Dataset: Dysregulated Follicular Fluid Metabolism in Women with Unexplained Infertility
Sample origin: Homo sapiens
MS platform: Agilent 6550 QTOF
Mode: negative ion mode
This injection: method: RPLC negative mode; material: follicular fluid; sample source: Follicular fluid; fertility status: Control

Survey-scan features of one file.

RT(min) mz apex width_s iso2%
16.79 229.0470 1.0e4 22 -
16.79 300.9879 1.0e4 27 -
16.79 326.9865 1.0e4 127 -
16.79 162.9940 1.0e4 43 -
16.79 232.9799 1.0e4 95 -
16.79 397.1960 1.0e4 22 -
16.79 168.9863 9.9e3 22 -
16.79 250.9891 9.9e3 22 -
16.79 200.9925 9.7e3 22 -
16.79 262.9892 9.5e3 136 -
16.79 224.9900 9.2e3 137 -
16.79 226.9892 8.8e3 27 -
16.79 142.9881 8.4e3 27 -
16.79 194.9839 8.3e3 27 -
16.79 395.1809 7.9e3 17 -
16.79 146.9831 7.7e3 27 -
16.85 197.8028 6.0e5 69 -
16.85 195.8058 4.8e5 68 -
16.85 199.7996 3.0e5 55 -
16.85 201.7963 5.4e4 52 -
16.85 116.9243 3.6e4 24 -
16.85 153.8636 2.6e4 16 -
16.85 174.8344 2.4e4 16 -
16.85 193.8098 2.4e4 76 -
16.85 155.8605 1.9e4 16 -
16.85 747.5516 1.9e4 26 -
16.85 134.8901 1.7e4 19 -
16.85 115.9167 1.5e4 19 -
16.85 198.8025 1.0e4 68 -
16.85 196.8054 8.2e3 58 -
16.91 558.3186 6.7e4 19 27
16.91 568.3504 4.4e4 19 -
16.91 508.3301 3.3e4 19 -
16.91 185.8696 3.3e4 30 -
16.91 221.8445 2.4e4 47 97
16.91 187.8665 1.9e4 42 -
16.91 231.8725 1.2e4 47 -
16.91 184.8726 8.4e3 42 -
16.91 592.2870 7.7e3 32 -
16.98 530.2925 2.9e5 23 29
